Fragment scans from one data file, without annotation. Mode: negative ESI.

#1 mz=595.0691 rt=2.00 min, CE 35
# M/Z	Height
367.787	11
379.972	7
455.141	3
476.069	5
494.756	4
496.751	16
497.101	100
497.942	5
498.103	15
576.160	20
577.164	5

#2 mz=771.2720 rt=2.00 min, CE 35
# M/Z	Height
388.095	14
480.149	4
673.295	100
674.298	22

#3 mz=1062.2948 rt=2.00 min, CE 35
# M/Z	Height
673.230	50
674.233	9
964.325	100
965.327	25

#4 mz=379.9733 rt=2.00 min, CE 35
# M/Z	Height
260.023	67
261.026	6
282.005	100
283.008	9
300.016	3

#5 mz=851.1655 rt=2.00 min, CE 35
# M/Z	Height
388.055	4
462.101	75
463.104	8
560.068	16
753.196	100
754.199	15

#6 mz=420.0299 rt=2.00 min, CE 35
# M/Z	Height
300.069	100
301.072	6

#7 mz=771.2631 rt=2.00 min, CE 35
# M/Z	Height
388.086	16
480.141	5
673.286	100
674.289	22

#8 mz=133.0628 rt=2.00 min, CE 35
# M/Z	Height
57.039	10
59.019	8
71.020	56
72.999	3
75.015	13
85.037	6
87.053	100
89.032	18
96.978	4
114.030	6
115.050	37

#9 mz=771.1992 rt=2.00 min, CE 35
# M/Z	Height
388.055	15
480.102	4
673.230	100
674.233	20

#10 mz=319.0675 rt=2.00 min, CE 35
# M/Z	Height
113.024	3
289.056	100
290.060	9
301.056	5
302.051	11

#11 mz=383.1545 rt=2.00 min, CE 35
# M/Z	Height
113.033	32
129.030	6
138.982	5
157.027	18
175.040	23
191.036	4
207.105	100
208.108	3
221.085	3
238.104	32
247.104	5
294.028	8
307.130	7
321.148	22
323.127	56
324.130	4
328.882	4
345.962	5
347.959	9
365.141	38
366.175	9

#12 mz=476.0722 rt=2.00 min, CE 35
# M/Z	Height
175.024	8
193.035	23
216.033	6
247.839	60
254.981	50
260.023	68
261.026	4
262.862	7
282.005	4
282.028	4
296.991	4
300.039	44
301.042	3
332.799	7
377.895	8
377.993	5
378.799	8
395.937	6
396.114	100
397.118	9
417.919	6
432.970	12
458.948	5

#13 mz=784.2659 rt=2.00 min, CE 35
# M/Z	Height
748.287	100
749.290	21

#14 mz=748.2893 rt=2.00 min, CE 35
# M/Z	Height
237.098	11
333.119	14
381.140	6
510.183	4
527.198	11
545.208	100
546.211	13
584.219	51
585.222	7
602.229	3
688.266	4
706.277	5

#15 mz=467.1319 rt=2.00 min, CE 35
# M/Z	Height
239.087	3
296.113	22
314.125	34
315.129	3
328.088	7
346.100	100
347.104	11
348.116	17
380.091	6
449.119	6

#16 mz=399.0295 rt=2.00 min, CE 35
# M/Z	Height
176.991	6
188.002	18
222.997	4
265.044	31
287.052	59
288.055	4
309.034	27
326.814	7
344.824	7
353.958	7
355.039	100
355.973	5
356.042	6

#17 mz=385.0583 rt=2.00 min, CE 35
# M/Z	Height
287.081	100
288.085	8
304.835	3

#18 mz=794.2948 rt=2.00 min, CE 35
# M/Z	Height
748.287	100
749.291	21

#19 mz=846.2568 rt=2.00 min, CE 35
# M/Z	Height
748.287	100
749.291	18

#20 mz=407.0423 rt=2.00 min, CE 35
# M/Z	Height
230.993	5
287.081	16
363.047	100
364.051	9

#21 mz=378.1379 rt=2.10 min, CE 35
# M/Z	Height
112.048	3
113.032	14
128.045	8
131.045	9
161.058	9
163.038	3
173.023	4
175.039	11
193.051	100
194.055	4
202.089	12
216.052	9
222.991	3
232.894	5
233.982	19
235.066	18
257.100	9
258.103	6
263.981	5
264.984	4
265.079	32
275.038	15
289.013	10
289.942	6
308.070	5
314.127	6
317.052	4
317.079	4
318.111	8
333.934	15
334.985	5
336.124	5
359.136	5
359.980	4
360.122	11
360.925	9

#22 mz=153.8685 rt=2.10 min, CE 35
# M/Z	Height
71.013	20
79.957	13
80.965	99
82.029	9
89.940	4
96.960	100
97.028	11
97.040	15
108.988	4
109.029	22
109.040	19
110.024	69
110.061	12
110.072	3
123.040	4
125.000	10
134.975	11
136.003	4
136.051	14
137.035	19

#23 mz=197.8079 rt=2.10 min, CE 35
# M/Z	Height
72.045	4
78.959	4
79.957	5
83.025	7
96.960	14
98.956	8
110.036	4
116.928	55
117.928	7
119.050	66
127.051	35
135.056	11
135.902	24
140.046	48
151.061	4
152.895	27
152.986	5
153.042	4
153.067	4
153.092	6
154.025	3
154.062	91
155.065	6
160.842	35
162.839	100
169.073	28
178.884	18
179.057	13

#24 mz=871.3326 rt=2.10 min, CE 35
# M/Z	Height
580.235	100
581.238	16
606.251	22
607.254	4
809.330	12
827.341	26
828.344	6

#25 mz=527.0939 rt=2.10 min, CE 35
# M/Z	Height
308.923	7
352.823	37
365.904	3
384.760	4
389.769	4
390.775	5
391.767	5
406.742	12
407.868	3
411.115	35
412.118	5
428.874	5
429.028	7
429.126	100
430.128	13
438.963	6
446.735	19
446.900	20
447.901	5
465.734	8
468.085	3
482.953	19
483.956	5
508.089	4
509.082	6

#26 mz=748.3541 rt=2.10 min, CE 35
# M/Z	Height
237.117	13
289.117	3
333.147	13
381.172	7
510.227	4
527.243	8
545.255	100
546.259	15
584.269	44
585.273	7
602.281	4
688.326	4
706.338	5

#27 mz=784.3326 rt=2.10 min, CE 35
# M/Z	Height
673.288	5
748.352	100
749.356	24

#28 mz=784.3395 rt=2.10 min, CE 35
# M/Z	Height
534.196	4
673.295	11
748.358	100
749.362	25

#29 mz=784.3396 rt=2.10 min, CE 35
# M/Z	Height
748.229	100
749.213	26

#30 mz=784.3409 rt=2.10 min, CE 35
# M/Z	Height
748.227	100
749.191	25

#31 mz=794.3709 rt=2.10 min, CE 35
# M/Z	Height
673.295	10
674.299	44
675.301	11
748.359	100
749.363	24

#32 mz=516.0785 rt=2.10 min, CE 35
# M/Z	Height
379.972	4
395.937	40
396.787	6
396.940	4
417.919	10
418.110	100
419.115	12
435.844	3

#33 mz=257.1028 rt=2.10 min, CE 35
# M/Z	Height
152.037	9
167.062	100
168.066	7
209.077	5

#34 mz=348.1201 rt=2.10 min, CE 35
# M/Z	Height
128.047	7
143.060	9
160.023	14
177.050	4
185.074	3
227.088	8
229.034	3
236.090	3
239.090	11
240.093	4
250.870	4
288.093	5
296.117	100
297.120	12
304.984	4
314.129	98
315.132	10
330.107	71
331.111	5

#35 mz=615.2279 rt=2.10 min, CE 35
# M/Z	Height
185.056	5
280.094	6
282.005	6
298.104	31
316.114	3
373.136	20
423.936	10
427.147	15
486.184	100
487.187	14
597.216	67
598.219	12

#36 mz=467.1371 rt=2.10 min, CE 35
# M/Z	Height
296.118	21
314.130	35
315.134	3
328.093	6
346.105	100
347.109	11
348.121	16
380.096	8
449.124	8

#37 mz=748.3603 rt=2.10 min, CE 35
# M/Z	Height
237.124	12
289.124	3
333.154	13
381.179	6
510.233	4
527.250	10
545.261	100
546.265	14
584.276	51
585.279	8
602.288	4
688.332	4
706.344	5

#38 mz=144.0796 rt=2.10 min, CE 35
# M/Z	Height
99.054	6
100.085	10
102.065	100
126.067	29

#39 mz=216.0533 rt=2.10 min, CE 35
# M/Z	Height
79.964	22
80.972	14
136.088	100

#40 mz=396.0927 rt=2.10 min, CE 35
# M/Z	Height
124.020	88
136.021	9
187.025	6
191.038	5
232.898	3
234.893	4
244.902	18
264.038	61
265.040	3
267.987	3
277.000	5
293.027	7
337.018	5
337.104	100
338.107	10
351.923	5
352.052	4
353.049	4
355.027	10
377.996	4
